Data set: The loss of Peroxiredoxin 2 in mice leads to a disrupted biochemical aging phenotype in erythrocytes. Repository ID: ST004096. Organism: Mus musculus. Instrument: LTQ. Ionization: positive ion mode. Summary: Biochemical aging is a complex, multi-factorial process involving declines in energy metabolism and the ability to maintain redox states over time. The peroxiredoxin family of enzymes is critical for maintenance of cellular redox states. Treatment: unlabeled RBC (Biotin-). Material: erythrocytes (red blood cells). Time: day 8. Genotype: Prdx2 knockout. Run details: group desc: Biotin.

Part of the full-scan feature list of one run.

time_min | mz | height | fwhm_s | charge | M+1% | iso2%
2.59 | 267.2 | 1.1e4 | 5 | - | - | -
2.59 | 411.0 | 2.5e4 | 5 | - | - | -
2.59 | 336.0 | 2.4e4 | 3 | - | - | -
2.59 | 412.0 | 1.7e4 | 4 | - | - | -
2.59 | 585.8 | 1.6e4 | 2 | 1 | 50 | -
2.59 | 221.1 | 1.5e4 | 6 | - | - | -
2.59 | 286.1 | 1.4e4 | 7 | - | - | -
2.59 | 269.1 | 1.4e4 | 4 | - | - | -
2.60 | 190.1 | 6.5e4 | 2 | - | - | -
2.60 | 300.9 | 3.6e4 | 3 | - | - | -
2.60 | 229.0 | 2.4e4 | 5 | - | - | -
2.60 | 354.1 | 2.4e4 | 3 | - | - | -
2.60 | 444.9 | 1.8e4 | 2 | - | - | -
2.60 | 436.7 | 1.7e4 | 3 | 1 | 32 | -
2.60 | 449.8 | 1.6e4 | 2 | - | - | -
2.60 | 426.0 | 1.5e4 | 4 | - | - | -
2.60 | 365.9 | 1.4e4 | 5 | - | - | -
2.60 | 281.0 | 1.2e4 | 2 | - | - | -
2.60 | 277.1 | 1.2e4 | 3 | - | - | -
2.60 | 440.1 | 1.1e4 | 2 | - | - | -
2.60 | 421.1 | 1.1e4 | 3 | - | - | -
2.61 | 299.9 | 6.4e4 | 2 | - | - | -
2.61 | 375.0 | 5.1e4 | 3 | - | - | -
2.61 | 335.8 | 4.4e4 | 2 | - | - | -
2.61 | 303.0 | 2.4e4 | 2 | - | - | -
2.61 | 298.9 | 2.4e4 | 3 | - | - | -
2.61 | 355.1 | 2.2e4 | 2 | - | - | -
2.61 | 357.1 | 2.0e4 | 4 | - | - | -
2.61 | 272.0 | 2.0e4 | 2 | - | - | -
2.61 | 557.7 | 1.8e4 | 2 | - | - | -
2.61 | 447.8 | 1.8e4 | 2 | - | - | -
2.61 | 556.7 | 1.6e4 | 2 | - | - | -
2.61 | 442.0 | 1.5e4 | 2 | - | - | -
2.61 | 420.2 | 1.4e4 | 4 | - | - | -
2.61 | 335.0 | 1.4e4 | 2 | - | - | -
2.61 | 446.9 | 1.2e4 | 2 | - | - | -
2.61 | 291.1 | 1.2e4 | 3 | - | - | -
2.61 | 579.1 | 1.1e4 | 2 | - | - | -
2.61 | 374.7 | 6.9e4 | 2 | 1 | 32 | 7
2.61 | 374.1 | 3.2e4 | 3 | - | - | -
2.61 | 313.0 | 2.1e4 | 3 | - | - | -
2.61 | 407.1 | 2.0e4 | 2 | 1 | 36 | -
2.61 | 439.5 | 1.6e4 | 4 | - | - | -
2.62 | 367.0 | 3.4e4 | 2 | - | - | -
2.62 | 569.7 | 2.2e4 | 3 | - | - | -
2.62 | 295.1 | 2.1e4 | 2 | - | - | -
2.62 | 435.2 | 1.9e4 | 3 | - | - | -
2.62 | 382.2 | 1.9e4 | 4 | - | - | -
2.62 | 589.8 | 1.9e4 | 2 | - | - | -
2.62 | 596.1 | 1.7e4 | 2 | 1 | 45 | -
2.62 | 406.2 | 1.6e4 | 2 | - | - | -
2.62 | 344.1 | 1.3e4 | 3 | - | - | -
2.62 | 286.9 | 1.3e4 | 5 | - | - | -
2.63 | 605.9 | 7.0e4 | 2 | 1 | 55 | 23
2.63 | 591.0 | 6.8e4 | 2 | 1 | 27 | -
2.63 | 384.1 | 6.5e4 | 2 | - | - | -
2.63 | 574.8 | 6.0e4 | 2 | 1 | 34 | 13
2.63 | 245.0 | 5.8e4 | 2 | - | - | -
2.63 | 573.8 | 5.0e4 | 2 | - | - | -
2.63 | 390.0 | 4.6e4 | 3 | - | - | -
2.63 | 243.9 | 4.4e4 | 2 | - | - | -
2.63 | 622.9 | 4.1e4 | 2 | 1 | 36 | 16
2.63 | 569.4 | 3.9e4 | 2 | - | - | -
2.63 | 422.1 | 3.0e4 | 3 | - | - | -
2.63 | 641.6 | 2.9e4 | 2 | - | - | -
2.63 | 452.8 | 2.6e4 | 2 | - | - | -
2.63 | 567.8 | 2.4e4 | 4 | - | - | -
2.63 | 611.1 | 2.2e4 | 2 | 1 | 38 | -
2.63 | 423.1 | 2.2e4 | 2 | - | - | -
2.63 | 431.1 | 1.9e4 | 3 | - | - | -
2.63 | 616.5 | 1.8e4 | 2 | - | - | -
2.63 | 333.8 | 1.3e4 | 2 | - | - | -
2.63 | 383.5 | 6.4e4 | 3 | - | - | -
2.63 | 316.0 | 4.6e4 | 3 | 1 | 36 | -
2.63 | 453.4 | 4.4e4 | 2 | - | - | -
2.63 | 302.0 | 3.5e4 | 3 | - | - | -
2.63 | 216.1 | 3.0e4 | 5 | - | - | -
2.63 | 315.1 | 2.5e4 | 2 | - | - | -
2.63 | 454.6 | 2.2e4 | 3 | - | - | -
2.63 | 318.0 | 1.8e4 | 2 | - | - | -
2.63 | 428.5 | 1.7e4 | 4 | - | - | -
2.63 | 600.8 | 1.5e4 | 2 | 1 | 57 | -
2.63 | 413.4 | 1.5e4 | 2 | - | - | -
2.63 | 694.0 | 1.3e4 | 2 | - | - | -
2.63 | 420.8 | 1.2e4 | 4 | - | - | -
2.64 | 582.3 | 6.2e4 | 2 | 1 | 38 | 15
2.64 | 206.2 | 4.1e4 | 3 | - | - | -
2.64 | 479.2 | 1.8e4 | 2 | - | - | -
2.64 | 433.0 | 1.7e4 | 3 | - | - | -
2.64 | 595.1 | 1.4e4 | 2 | - | - | -
2.64 | 304.9 | 1.1e4 | 4 | - | - | -
2.65 | 254.1 | 1.2e4 | 5 | - | - | -
2.65 | 307.0 | 1.2e4 | 7 | - | - | -
2.65 | 140.2 | 1.3e4 | 6 | - | - | -
2.65 | 285.0 | 1.1e4 | 3 | - | - | -
2.66 | 192.1 | 2.4e4 | 5 | - | - | -
2.67 | 268.1 | 4.5e4 | 2 | - | - | -
2.67 | 191.1 | 3.0e4 | 6 | - | - | -
2.67 | 251.0 | 2.2e4 | 5 | - | - | -
2.67 | 220.0 | 2.0e4 | 5 | - | - | -
